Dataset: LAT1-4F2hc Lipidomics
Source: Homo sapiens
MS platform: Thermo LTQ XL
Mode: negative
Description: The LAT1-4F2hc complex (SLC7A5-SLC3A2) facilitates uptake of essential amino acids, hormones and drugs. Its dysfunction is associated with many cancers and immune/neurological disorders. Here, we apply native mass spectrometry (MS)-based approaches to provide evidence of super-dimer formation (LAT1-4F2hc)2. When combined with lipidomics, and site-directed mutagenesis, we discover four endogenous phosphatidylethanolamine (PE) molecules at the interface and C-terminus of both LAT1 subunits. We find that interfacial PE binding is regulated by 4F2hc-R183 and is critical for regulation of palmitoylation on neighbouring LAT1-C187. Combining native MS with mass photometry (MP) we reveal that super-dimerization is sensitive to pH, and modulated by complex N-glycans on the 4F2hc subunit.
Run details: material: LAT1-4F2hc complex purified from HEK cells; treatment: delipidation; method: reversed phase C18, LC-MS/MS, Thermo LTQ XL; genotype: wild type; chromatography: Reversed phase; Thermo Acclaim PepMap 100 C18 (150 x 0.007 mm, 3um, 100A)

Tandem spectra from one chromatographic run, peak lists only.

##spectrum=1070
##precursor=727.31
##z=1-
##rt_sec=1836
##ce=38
ProductMz	intensity
718.49	21.34
717.29	18.79
708.92	31.67
706.97	44.41
686.91	33.47
684.26	20.36
683.16	84.91
682.11	100.00
666.90	59.28
633.14	56.98
567.53	28.25
554.90	16.98
416.85	21.39
295.37	14.86

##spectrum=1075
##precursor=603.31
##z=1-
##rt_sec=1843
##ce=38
ProductMz	intensity
567.26	100.00

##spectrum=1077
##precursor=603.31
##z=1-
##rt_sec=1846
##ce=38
ProductMz	intensity
567.25	100.00

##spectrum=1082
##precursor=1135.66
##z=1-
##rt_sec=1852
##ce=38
ProductMz	intensity
1115.99	1.01
1092.21	2.14
1078.59	1.29
1029.59	1.73
1015.33	1.22
941.26	1.25
735.20	1.18
706.04	1.18
567.29	100.00
423.77	1.21
405.28	1.83

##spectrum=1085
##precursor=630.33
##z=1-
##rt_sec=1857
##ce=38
ProductMz	intensity
612.27	82.81
610.97	38.23
610.26	51.66
609.42	24.46
603.06	12.45
600.43	11.91
592.06	18.75
591.04	43.07
590.08	14.71
586.52	100.00
584.39	18.10
511.06	12.49
486.21	23.14
483.44	11.46

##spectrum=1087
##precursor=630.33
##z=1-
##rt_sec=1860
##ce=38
ProductMz	intensity
613.29	29.47
612.20	100.00
610.93	47.05
609.79	80.52
594.07	50.34
591.01	30.18
589.97	26.10
586.36	22.91
570.09	30.42
568.26	21.04
567.29	27.56
558.04	35.50
495.95	17.72
287.07	20.47

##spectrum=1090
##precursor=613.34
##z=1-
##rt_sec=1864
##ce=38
ProductMz	intensity
567.25	100.00

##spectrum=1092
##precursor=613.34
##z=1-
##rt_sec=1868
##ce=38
ProductMz	intensity
567.25	100.00

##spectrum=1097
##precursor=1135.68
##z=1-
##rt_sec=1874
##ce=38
ProductMz	intensity
1117.04	1.03
1114.76	3.08
1096.88	1.11
1089.43	1.04
1074.88	3.76
993.96	1.36
701.25	1.44
567.30	100.00
405.16	2.32

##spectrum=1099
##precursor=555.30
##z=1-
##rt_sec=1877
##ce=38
ProductMz	intensity
509.23	100.00

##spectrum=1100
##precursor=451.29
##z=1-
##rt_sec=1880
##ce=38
ProductMz	intensity
405.19	100.00

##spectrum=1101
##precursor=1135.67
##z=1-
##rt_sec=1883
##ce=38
ProductMz	intensity
1116.97	2.60
1114.90	2.85
1076.28	1.13
991.36	1.50
990.53	2.04
947.18	1.80
777.03	1.07
625.44	1.21
599.44	1.23
567.35	100.00
566.72	2.20
405.40	3.05

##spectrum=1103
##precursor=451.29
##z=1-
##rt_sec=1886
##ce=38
ProductMz	intensity
430.95	1.38
405.19	100.00
161.09	1.00

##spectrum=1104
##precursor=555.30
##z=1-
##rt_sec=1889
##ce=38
ProductMz	intensity
509.21	100.00

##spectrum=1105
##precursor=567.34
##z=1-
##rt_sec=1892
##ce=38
ProductMz	intensity
549.23	1.19
405.19	100.00
243.21	3.78

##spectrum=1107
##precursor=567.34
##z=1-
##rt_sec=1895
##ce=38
ProductMz	intensity
549.26	1.23
405.19	100.00
243.15	2.92

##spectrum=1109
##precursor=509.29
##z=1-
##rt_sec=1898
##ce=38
ProductMz	intensity
488.95	3.11
468.97	2.38
464.97	1.32
404.98	1.05
347.22	100.00
322.90	1.78
178.98	16.78
161.02	9.97

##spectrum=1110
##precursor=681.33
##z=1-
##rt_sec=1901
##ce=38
ProductMz	intensity
662.17	2.04
660.88	8.80
650.08	1.26
640.91	1.96
635.21	100.00
634.44	10.50
620.96	1.75
618.71	2.57
613.14	6.49
612.46	1.03
567.21	5.63
565.80	1.11
411.43	1.51

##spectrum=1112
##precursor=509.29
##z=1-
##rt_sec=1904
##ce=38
ProductMz	intensity
489.83	1.57
488.89	3.00
468.84	1.51
448.84	1.35
424.87	1.50
347.14	100.00
323.03	1.76
179.03	19.49
161.06	8.54
160.42	1.15

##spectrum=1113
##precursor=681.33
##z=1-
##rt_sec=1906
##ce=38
ProductMz	intensity
661.95	1.37
660.80	3.92
653.65	1.29
640.86	1.42
639.01	1.11
637.30	1.09
635.08	100.00
621.13	1.46
613.07	5.19
567.20	4.83
411.22	1.30

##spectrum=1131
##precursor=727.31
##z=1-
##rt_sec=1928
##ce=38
ProductMz	intensity
709.21	32.96
707.90	36.69
706.86	75.00
705.86	20.47
696.60	32.32
686.96	49.37
683.96	44.34
683.22	100.00
682.20	60.84
681.19	53.27
666.94	37.82
659.26	32.50
567.61	20.41
449.41	27.32

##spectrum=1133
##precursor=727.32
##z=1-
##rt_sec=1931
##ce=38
ProductMz	intensity
709.12	24.74
708.04	50.29
706.81	35.91
704.44	31.69
686.99	52.10
683.21	65.43
682.21	100.00
681.51	64.01
667.12	39.21
644.19	24.05
633.18	33.74
602.89	39.60
568.18	39.26
376.31	28.10

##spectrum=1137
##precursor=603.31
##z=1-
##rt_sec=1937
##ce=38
ProductMz	intensity
567.25	100.00
405.10	1.01

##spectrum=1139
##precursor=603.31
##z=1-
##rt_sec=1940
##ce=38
ProductMz	intensity
582.92	1.56
567.26	100.00

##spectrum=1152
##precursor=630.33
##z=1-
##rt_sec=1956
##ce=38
ProductMz	intensity
613.45	25.56
612.23	100.00
610.95	69.19
610.05	96.48
602.81	21.08
591.17	25.56
589.90	33.45
586.35	54.88
584.25	48.49
572.11	19.02
570.40	19.78
569.63	21.30
456.06	27.12
399.02	18.92

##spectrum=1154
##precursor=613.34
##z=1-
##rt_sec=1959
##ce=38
ProductMz	intensity
567.26	100.00

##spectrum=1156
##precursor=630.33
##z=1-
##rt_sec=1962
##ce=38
ProductMz	intensity
613.19	18.32
612.27	54.25
610.87	100.00
609.72	22.22
590.74	23.46
589.80	39.82
586.24	23.08
585.29	16.17
584.17	19.56
571.19	26.46
570.03	18.80
526.85	15.82
516.17	30.35
505.27	23.62

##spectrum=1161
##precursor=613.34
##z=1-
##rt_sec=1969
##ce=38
ProductMz	intensity
567.26	100.00

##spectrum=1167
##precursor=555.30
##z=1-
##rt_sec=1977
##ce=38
ProductMz	intensity
509.23	100.00

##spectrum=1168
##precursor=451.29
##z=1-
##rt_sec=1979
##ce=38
ProductMz	intensity
430.95	2.47
405.20	100.00

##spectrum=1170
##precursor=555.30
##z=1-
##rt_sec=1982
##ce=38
ProductMz	intensity
509.22	100.00

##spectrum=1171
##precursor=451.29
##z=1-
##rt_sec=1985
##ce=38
ProductMz	intensity
430.91	1.35
405.18	100.00

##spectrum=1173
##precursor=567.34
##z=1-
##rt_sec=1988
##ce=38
ProductMz	intensity
549.27	1.05
405.20	100.00
243.19	3.37

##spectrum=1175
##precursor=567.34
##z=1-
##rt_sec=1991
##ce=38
ProductMz	intensity
549.31	1.16
405.20	100.00
243.24	3.34

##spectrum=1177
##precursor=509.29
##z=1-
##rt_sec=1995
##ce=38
ProductMz	intensity
488.96	4.73
469.00	1.65
404.99	1.00
347.21	100.00
323.10	1.59
179.02	20.84
160.97	9.61

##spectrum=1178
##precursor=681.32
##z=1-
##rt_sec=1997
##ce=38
ProductMz	intensity
662.01	1.54
661.08	4.31
640.72	2.24
635.01	100.00
620.95	1.14
613.09	7.07
567.26	1.36
556.87	1.06
516.80	1.45
411.03	1.09

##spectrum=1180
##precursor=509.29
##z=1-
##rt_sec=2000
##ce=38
ProductMz	intensity
490.20	1.16
488.93	4.55
469.02	1.77
464.82	1.09
449.08	1.25
448.40	1.56
347.17	100.00
323.10	2.18
245.16	1.20
179.03	19.62
161.00	11.02

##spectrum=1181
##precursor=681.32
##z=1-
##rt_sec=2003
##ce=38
ProductMz	intensity
672.90	1.21
665.34	1.31
664.13	1.53
661.84	3.41
660.94	3.90
641.03	1.91
635.25	100.00
634.64	25.22
620.83	1.62
617.27	1.60
612.98	7.22
577.06	1.20
567.33	4.28
410.95	1.52

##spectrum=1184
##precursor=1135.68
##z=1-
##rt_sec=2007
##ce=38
ProductMz	intensity
1115.29	3.03
1094.98	1.08
667.07	1.63
567.28	100.00
405.19	3.88

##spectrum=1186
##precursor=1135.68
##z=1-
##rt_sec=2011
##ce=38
ProductMz	intensity
1114.90	3.76
1092.68	1.84
903.21	1.22
567.35	100.00
405.22	3.99

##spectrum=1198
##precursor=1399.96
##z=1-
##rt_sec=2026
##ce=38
ProductMz	intensity
835.35	3.44
808.37	13.75
807.38	40.62
779.31	3.59
755.48	3.22
727.44	8.83
699.27	8.41
672.30	23.68
671.30	100.00
643.34	6.24
418.29	2.71
417.21	14.15
407.27	18.66
389.11	6.01

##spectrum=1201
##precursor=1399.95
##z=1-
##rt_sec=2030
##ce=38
ProductMz	intensity
1381.92	2.49
835.13	3.55
808.31	9.71
807.28	36.01
779.50	4.20
727.46	16.10
699.29	12.16
672.44	17.41
671.30	100.00
643.33	11.30
435.27	6.04
417.07	14.48
407.24	11.64
389.33	4.13

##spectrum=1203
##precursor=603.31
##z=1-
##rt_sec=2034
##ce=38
ProductMz	intensity
567.27	100.00

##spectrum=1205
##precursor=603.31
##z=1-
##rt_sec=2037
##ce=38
ProductMz	intensity
582.90	1.66
567.27	100.00
405.24	1.29

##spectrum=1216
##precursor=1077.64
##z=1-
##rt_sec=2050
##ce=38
ProductMz	intensity
1059.11	8.42
1057.20	4.67
1042.53	3.82
1038.04	4.04
1033.79	8.15
1011.67	5.51
931.73	4.30
744.92	8.69
657.08	8.25
567.34	100.00
531.12	8.46
509.26	48.71
479.63	6.05
405.34	8.05

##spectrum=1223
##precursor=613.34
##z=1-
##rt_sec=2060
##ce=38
ProductMz	intensity
567.25	100.00

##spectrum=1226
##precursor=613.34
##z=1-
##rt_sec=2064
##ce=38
ProductMz	intensity
567.27	100.00

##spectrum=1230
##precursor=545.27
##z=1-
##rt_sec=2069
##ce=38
ProductMz	intensity
526.05	2.71
524.92	5.22
509.28	100.00
504.94	3.54
484.84	1.25
421.00	1.05
401.01	1.09

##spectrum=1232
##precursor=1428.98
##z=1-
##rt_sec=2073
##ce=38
ProductMz	intensity
1145.55	7.31
836.33	9.41
835.33	28.98
808.46	7.90
807.29	20.29
727.56	7.87
701.33	9.59
700.42	24.62
699.30	82.42
672.38	24.54
671.33	100.00
435.27	12.45
418.16	11.69
417.12	30.88

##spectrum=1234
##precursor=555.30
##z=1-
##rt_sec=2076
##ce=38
ProductMz	intensity
509.21	100.00

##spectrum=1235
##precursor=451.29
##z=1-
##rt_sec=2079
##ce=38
ProductMz	intensity
430.87	1.43
405.19	100.00

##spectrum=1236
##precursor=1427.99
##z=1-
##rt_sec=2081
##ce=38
ProductMz	intensity
1284.08	3.79
1145.49	8.80
836.47	16.20
835.37	21.20
807.38	20.94
806.74	4.33
727.67	7.27
700.47	22.53
699.30	88.18
672.36	17.18
671.27	100.00
435.16	10.93
417.25	26.49
407.11	8.50

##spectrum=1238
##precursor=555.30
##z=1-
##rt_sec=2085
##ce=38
ProductMz	intensity
509.21	100.00

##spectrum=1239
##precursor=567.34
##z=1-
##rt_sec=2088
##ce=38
ProductMz	intensity
549.31	1.09
405.19	100.00
243.24	3.56

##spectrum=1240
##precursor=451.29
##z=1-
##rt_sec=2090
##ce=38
ProductMz	intensity
430.95	2.29
405.26	100.00

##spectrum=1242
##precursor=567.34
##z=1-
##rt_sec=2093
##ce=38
ProductMz	intensity
549.26	1.23
405.20	100.00
243.15	3.18

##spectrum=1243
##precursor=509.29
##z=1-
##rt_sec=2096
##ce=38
ProductMz	intensity
488.96	3.88
468.89	1.78
449.00	1.42
424.97	1.01
347.16	100.00
323.11	1.87
178.99	18.44
161.08	11.63

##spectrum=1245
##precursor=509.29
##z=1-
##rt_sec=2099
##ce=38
ProductMz	intensity
488.97	3.65
470.06	1.05
469.00	1.40
347.18	100.00
323.06	2.71
262.80	1.05
178.99	19.84
161.04	9.66
149.05	1.14

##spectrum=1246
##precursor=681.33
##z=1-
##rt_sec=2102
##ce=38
ProductMz	intensity
670.99	2.14
663.12	1.08
661.94	1.10
660.98	6.17
640.86	2.48
635.05	100.00
620.85	1.02
613.02	7.58
567.22	2.88
537.01	1.02

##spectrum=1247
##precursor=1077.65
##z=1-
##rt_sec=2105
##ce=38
ProductMz	intensity
1061.55	3.91
1057.73	4.64
1056.76	2.80
1037.57	3.22
1033.84	4.63
1016.57	3.09
972.93	2.42
959.60	3.58
945.71	3.57
895.67	2.51
851.13	4.92
641.07	3.05
567.32	100.00
509.42	38.77
